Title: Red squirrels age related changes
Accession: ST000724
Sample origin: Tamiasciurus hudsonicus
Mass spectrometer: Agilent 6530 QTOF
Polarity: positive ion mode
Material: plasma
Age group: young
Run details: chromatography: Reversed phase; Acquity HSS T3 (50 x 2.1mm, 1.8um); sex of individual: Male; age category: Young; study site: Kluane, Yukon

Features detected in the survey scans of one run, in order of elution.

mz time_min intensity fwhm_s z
84.043 0.86 1.3e4 4 -
170.076 0.86 4.8e3 7 -
170.038 0.86 3.2e3 4 -
142.938 0.87 7.6e3 14 -
354.077 0.87 4.1e3 5 1
83.020 0.87 3.7e3 11 -
143.115 0.87 3.3e3 8 -
55.054 0.89 1.7e4 5 -
144.101 0.89 1.3e4 8 -
219.096 0.89 8.8e3 4 1
289.211 0.89 6.4e3 5 -
155.039 0.89 5.2e3 6 -
162.052 0.90 8.1e3 6 -
214.066 0.90 4.1e3 7 -
190.993 0.92 8.3e3 5 -
140.032 0.92 6.9e3 4 -
74.024 0.92 4.6e3 7 -
189.124 0.93 6.2e3 5 -
76.039 0.93 4.5e3 3 -
186.106 0.93 3.9e3 3 -
267.059 0.94 1.1e4 6 -
139.050 0.94 8.7e3 5 -
245.076 0.94 3.9e3 5 -
226.058 0.95 8.0e3 3 -
212.055 0.95 7.3e3 4 -
190.074 0.95 3.5e3 3 -
124.040 0.96 4.2e3 9 -
295.065 0.97 1.5e4 12 -
173.043 0.97 1.1e4 6 -
175.006 0.97 9.5e3 5 -
158.117 0.97 6.1e3 7 -
113.030 0.98 3.9e3 6 -
172.040 0.99 1.8e4 14 -
102.055 0.99 4.8e3 6 -
91.040 0.99 3.7e3 4 -
286.097 1.00 7.0e3 5 1
56.050 1.00 5.8e3 7 -
198.038 1.00 3.2e3 4 -
147.071 1.01 1.1e4 4 -
166.059 1.01 1.0e4 8 -
157.046 1.01 7.7e3 5 -
168.098 1.02 6.3e3 10 -
123.045 1.02 5.2e3 7 -
65.006 1.02 4.3e3 5 -
303.228 1.02 4.2e3 6 -
119.017 1.02 1.1e4 5 1
95.010 1.02 8.9e3 5 -
154.046 1.02 8.4e3 6 -
280.138 1.02 6.6e3 6 1
132.070 1.02 5.6e3 3 -
114.056 1.02 5.3e3 3 -
119.044 1.02 4.9e3 7 -
161.010 1.02 4.0e3 4 -
129.107 1.03 7.7e3 4 -
230.991 1.03 5.7e3 5 -
405.027 1.03 4.1e3 4 1
73.028 1.03 3.5e3 5 -
373.024 1.03 3.2e3 3 -
351.048 1.04 6.7e3 6 1
116.105 1.04 6.0e3 8 -
451.008 1.04 4.6e3 5 1
58.066 1.04 3.9e3 7 -
429.025 1.05 1.1e4 4 1
230.993 1.05 6.4e3 7 -
334.967 1.05 4.6e3 5 -
111.008 1.05 4.2e3 5 -
139.003 1.06 1.1e4 4 -
407.041 1.06 6.5e3 4 -
210.059 1.06 5.4e3 5 -
193.034 1.06 3.5e3 5 -
197.984 1.06 3.5e3 4 -
167.011 1.06 3.4e3 3 -
156.071 1.07 4.0e3 14 -
273.082 1.10 4.8e3 5 -
141.016 1.11 5.0e3 4 -
404.175 1.12 9.6e3 5 1
101.023 1.12 7.5e3 4 -
143.032 1.14 1.3e4 7 -
162.111 1.14 8.1e3 18 -
276.105 1.14 3.2e3 10 -
140.068 1.15 6.8e3 17 -
202.107 1.15 4.8e3 6 -
208.064 1.15 4.8e3 6 -
427.109 1.17 1.9e4 9 1
172.041 1.17 1.8e4 7 1
266.186 1.17 3.3e3 10 1
166.064 1.20 8.9e3 9 -
139.049 1.20 7.8e3 12 -
188.038 1.20 4.0e3 7 -
141.066 1.21 5.2e3 7 -
76.040 1.22 4.5e3 4 -
152.034 1.22 1.4e4 5 -
148.097 1.23 7.9e3 12 -
84.045 1.23 5.7e3 5 -
290.135 1.25 3.2e3 6 -
147.114 1.26 4.8e3 13 -
132.070 1.27 9.7e3 6 -
90.054 1.27 4.7e3 4 -
192.070 1.27 4.8e3 8 -
114.056 1.27 4.0e3 4 -
88.039 1.29 1.3e4 9 -
145.048 1.29 3.2e3 31 -
229.154 1.30 2.2e4 26 1
125.020 1.30 2.0e4 4 -
276.088 1.30 1.1e4 4 -
147.071 1.30 8.7e3 12 -
147.002 1.30 7.0e3 5 -
197.985 1.31 5.8e3 5 -
167.074 1.31 3.8e3 9 -
130.084 1.32 4.1e3 11 -
119.049 1.33 6.0e3 7 -
167.065 1.33 3.8e3 3 -
450.161 1.34 1.3e4 5 1
123.043 1.34 1.3e4 6 -
147.042 1.34 1.0e4 5 -
472.144 1.34 5.4e3 8 1
149.018 1.35 4.1e3 10 -
247.049 1.35 3.7e3 6 -
575.126 1.36 8.8e3 26 1
188.127 1.37 5.7e3 17 -
233.010 1.37 5.1e3 4 -
245.078 1.37 4.1e3 7 -
113.036 1.38 8.2e3 6 -
267.060 1.39 7.4e3 8 -
171.063 1.39 4.7e3 5 -
613.160 1.40 1.2e4 5 1
222.080 1.40 8.1e3 5 1
490.160 1.40 5.4e3 4 -
308.081 1.40 5.0e3 4 -
185.042 1.40 4.1e3 6 -
276.101 1.41 7.4e3 6 1
160.130 1.42 5.9e3 7 -
144.101 1.46 1.1e4 9 -
69.070 1.46 9.2e3 11 -
241.154 1.48 4.0e3 20 -
408.149 1.50 5.5e3 20 -
231.084 1.51 1.4e4 5 -
147.075 1.51 5.7e3 8 -
499.166 1.51 5.3e3 5 1
307.045 1.52 1.6e4 11 -
176.070 1.54 7.3e3 12 -
432.234 1.55 3.5e3 9 1
258.110 1.57 3.3e3 8 -
548.171 1.57 3.7e3 7 1
238.155 1.60 5.8e3 9 -
278.126 1.64 4.3e3 7 -
432.156 1.64 4.2e3 7 1
164.074 1.64 3.8e3 8 -
146.080 1.66 3.4e3 7 -
210.080 1.70 5.5e3 7 -
232.063 1.71 7.0e3 5 -
176.124 1.71 4.5e3 5 -
183.066 1.71 4.0e3 5 -
222.081 1.73 7.9e3 4 1
130.071 1.73 4.5e3 6 -
227.054 1.75 5.1e3 4 -
142.086 1.75 4.1e3 12 -
297.199 1.76 4.8e3 7 1
128.070 1.78 3.2e3 17 -
186.112 1.80 2.1e4 8 1
160.076 1.81 1.8e4 8 1
177.102 1.81 1.3e4 10 -
231.084 1.82 2.1e4 5 1
499.165 1.82 5.9e3 6 1
147.075 1.83 4.0e3 11 -
154.059 1.83 1.4e4 9 1
221.092 1.83 7.1e3 10 -
115.040 1.83 4.0e3 9 -
136.043 1.84 7.2e3 13 -
166.048 1.84 6.9e3 5 -
293.243 1.84 3.6e3 4 -
443.129 1.85 9.5e3 19 1
152.057 1.88 1.8e4 7 -
552.179 1.88 7.7e3 4 1
422.111 1.88 4.5e3 5 -
556.142 1.88 3.5e3 7 2
294.155 1.88 2.2e4 10 1
276.144 1.89 6.2e3 11 1
162.059 1.92 1.9e4 6 1
211.087 1.92 6.8e3 11 -
162.108 1.93 4.8e3 9 -
186.059 1.93 3.8e3 10 -
202.052 2.01 4.8e3 9 -
182.985 2.01 4.5e3 34 -
262.165 2.03 2.1e4 6 1
203.053 2.03 9.9e3 33 -
330.061 2.03 4.4e3 6 1
212.091 2.05 4.2e3 6 -
174.112 2.08 8.0e3 9 -
61.040 2.08 3.9e3 16 -
220.100 2.08 4.0e3 9 -
279.101 2.09 6.8e3 7 1
189.103 2.12 4.5e3 8 -
227.055 2.12 3.2e3 5 -
275.079 2.13 3.7e3 6 -
139.039 2.14 4.3e3 5 -
185.033 2.14 3.9e3 9 -
252.123 2.15 5.8e3 7 -
147.074 2.16 4.2e3 19 -
166.048 2.22 8.1e3 4 -
